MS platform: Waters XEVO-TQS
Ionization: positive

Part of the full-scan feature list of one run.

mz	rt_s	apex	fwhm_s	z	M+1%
228.058	51	6.9e7	10	-	-
227.869	51	6.7e7	10	-	-
228.247	51	6.7e7	10	-	-
227.932	51	6.6e7	10	-	-
228.121	51	6.6e7	8	-	-
227.995	51	6.6e7	8	-	-
228.184	51	6.6e7	10	-	-
415.249	51	6.3e7	8	-	-
415.186	51	6.3e7	8	-	-
415.123	51	6.2e7	10	-	-
228.310	51	6.2e7	10	-	-
227.806	51	6.2e7	8	-	-
414.808	51	6.0e7	8	-	-
414.934	51	6.0e7	8	-	-
227.743	51	6.0e7	12	-	-
415.060	51	5.8e7	8	-	-
228.373	51	5.5e7	10	-	-
414.871	51	5.5e7	8	-	-
176.245	89	1.0e8	14	-	-
176.056	89	1.0e8	14	2	14
176.182	89	1.0e8	14	-	-
176.119	89	1.0e8	14	-	-
175.993	89	9.9e7	14	2	26
175.930	89	9.8e7	14	-	-
175.804	89	9.3e7	14	-	-
176.308	89	9.2e7	14	-	-
175.867	89	9.2e7	14	-	-
175.741	89	9.2e7	12	-	-
175.678	89	8.9e7	14	-	-
175.615	89	7.6e7	14	-	-
176.371	89	7.2e7	14	-	-
175.552	89	6.6e7	14	-	-
168.114	93	1.3e8	187	2	26
168.177	93	1.3e8	187	2	16
168.240	93	1.3e8	187	2	18
168.303	93	1.3e8	187	2	18
168.366	93	1.3e8	150	2	18
167.672	93	1.3e8	150	-	-
167.735	93	1.3e8	152	-	-
167.798	93	1.3e8	152	-	-
167.862	93	1.3e8	187	-	-
167.925	93	1.3e8	187	-	-
167.988	93	1.3e8	187	-	-
168.051	93	1.3e8	187	-	-
132.057	93	1.0e8	18	-	-
132.310	93	8.9e7	18	-	-
131.679	93	8.4e7	18	-	-
131.616	93	7.4e7	18	-	-
168.429	95	1.3e8	26	2	17
167.609	95	1.3e8	146	-	-
150.086	95	1.3e8	22	2	16
150.149	95	1.3e8	22	2	11
149.960	95	1.3e8	22	-	-
149.897	95	1.3e8	24	-	-
150.212	95	1.3e8	22	2	13
150.275	95	1.3e8	20	2	13
150.023	95	1.3e8	22	2	30
149.770	95	1.3e8	20	-	-
149.707	95	1.3e8	18	-	-
149.834	95	1.3e8	20	-	-
167.546	95	1.3e8	20	-	-
168.492	95	1.2e8	14	2	21
149.644	95	1.2e8	18	-	-
150.338	95	1.2e8	18	2	13
149.581	95	1.1e8	20	-	-
150.401	95	1.0e8	16	2	16
132.183	95	1.0e8	18	-	-
131.994	95	9.9e7	18	-	-
132.247	95	9.9e7	18	-	-
132.120	95	9.9e7	18	-	-
131.805	95	9.7e7	18	-	-
131.931	95	9.6e7	18	-	-
131.868	95	9.6e7	18	-	-
131.742	95	8.9e7	18	-	-
168.555	95	7.6e7	14	2	34
132.373	95	7.6e7	18	-	-
131.553	95	6.0e7	18	-	-
150.464	95	5.5e7	18	2	32
149.518	97	6.0e7	20	-	-
168.240	125	1.3e8	187	-	-
168.114	127	1.3e8	187	-	-
168.177	127	1.3e8	187	-	-
168.051	127	1.3e8	187	-	-
167.862	127	1.3e8	187	-	-
167.925	127	1.3e8	187	-	-
167.988	127	1.3e8	187	-	-
167.735	131	1.3e8	152	-	-
167.798	131	1.3e8	152	-	-
168.303	133	1.3e8	187	-	-
185.133	133	5.8e7	16	2	15
185.070	133	5.8e7	14	2	21
185.196	133	5.5e7	16	2	12
185.007	133	5.5e7	16	2	37
170.950	135	9.3e7	18	-	-
171.139	135	9.3e7	18	-	-
171.013	135	9.3e7	14	2	25
171.265	135	9.2e7	16	2	11
171.202	135	9.1e7	16	-	-
171.076	135	9.0e7	16	2	16
170.887	135	8.8e7	16	-	-
171.328	135	8.6e7	14	2	11
170.824	135	8.2e7	16	-	-
170.761	135	8.1e7	16	-	-
170.698	135	7.6e7	16	-	-
170.635	135	7.5e7	14	-	-
171.391	135	6.6e7	14	2	12
170.572	135	5.9e7	16	-	-
178.010	137	6.0e7	20	2	29
177.947	137	6.0e7	20	-	-
177.821	137	5.7e7	18	-	-
178.136	139	6.6e7	20	-	-
178.199	139	6.3e7	18	-	-
178.073	139	6.2e7	20	2	17
178.262	139	6.1e7	20	-	-
177.884	139	6.0e7	18	-	-
178.325	139	5.9e7	18	-	-
177.758	139	5.6e7	18	-	-
167.672	143	1.3e8	150	-	-
168.366	147	1.3e8	150	-	-
201.080	167	6.5e7	18	2	18
201.017	167	6.3e7	20	2	26
201.143	167	6.2e7	20	2	14
201.206	167	6.1e7	20	-	-
200.954	167	5.8e7	20	-	-
200.891	167	5.7e7	20	-	-
200.765	167	5.6e7	18	-	-
200.828	167	5.6e7	20	-	-
201.269	167	5.5e7	20	2	14
201.332	167	5.5e7	22	2	15
168.051	169	1.3e8	187	-	-
168.240	173	1.3e8	187	-	-
168.051	182	1.3e8	187	-	-
332.497	194	1.3e8	219	-	-
332.182	194	1.3e8	223	-	-
332.308	194	1.3e8	221	-	-
332.434	196	1.3e8	221	-	-
332.371	196	1.3e8	221	-	-
332.245	196	1.3e8	223	-	-
331.993	198	1.3e8	215	-	-
332.056	198	1.3e8	217	-	-
332.119	198	1.3e8	221	-	-
168.177	200	1.3e8	187	-	-
332.560	200	1.3e8	217	-	-
332.623	202	1.3e8	211	-	-
331.930	202	1.3e8	213	-	-
360.543	204	1.3e8	203	-	-
360.354	204	1.3e8	205	-	-
331.867	204	1.3e8	209	-	-
168.114	206	1.3e8	187	-	-
360.417	206	1.3e8	203	-	-
360.291	206	1.3e8	203	-	-
360.228	206	1.3e8	203	-	-
360.165	206	1.3e8	203	-	-
360.480	208	1.3e8	203	-	-
360.102	208	1.3e8	201	-	-
332.686	210	1.3e8	201	-	-
168.303	210	1.3e8	187	-	-
360.039	210	1.3e8	201	-	-
359.976	210	1.3e8	201	-	-
167.925	210	1.3e8	187	-	-
360.606	212	1.3e8	199	-	-
168.240	212	1.3e8	187	-	-
167.988	212	1.3e8	187	-	-
331.803	212	1.3e8	201	-	-
359.913	214	1.3e8	197	-	-
360.669	216	1.3e8	193	-	-
332.749	218	1.3e8	189	-	-
359.850	220	1.3e8	176	-	-
332.812	222	1.3e8	174	-	-
332.875	224	1.3e8	144	-	-
333.379	224	1.3e8	140	-	-
333.253	224	1.3e8	142	-	-
333.316	224	1.3e8	142	-	-
360.732	224	1.3e8	144	-	-
222.007	224	1.3e8	30	2	36
333.442	224	1.3e8	142	-	-
222.133	224	1.3e8	32	2	16
222.070	224	1.3e8	34	2	25
222.259	224	1.3e8	30	-	-
221.944	224	1.3e8	52	-	-
222.196	224	1.3e8	34	-	-
221.818	224	1.3e8	28	-	-
221.881	224	1.3e8	30	-	-
222.385	224	1.2e8	28	-	-
221.692	224	1.1e8	28	-	-
221.629	224	9.6e7	28	-	-
222.448	224	8.4e7	26	2	18
221.566	224	7.0e7	30	-	-
332.938	226	1.3e8	138	-	-
333.001	226	1.3e8	138	-	-
333.064	226	1.3e8	134	-	-
333.190	226	1.3e8	138	-	-
333.127	226	1.3e8	140	-	-
333.505	226	1.3e8	138	-	-
245.328	226	1.3e8	86	-	-
245.265	226	1.3e8	88	-	-
245.202	226	1.3e8	88	-	-
245.139	226	1.3e8	88	-	-
245.013	226	1.3e8	86	-	-
244.950	226	1.3e8	86	-	-
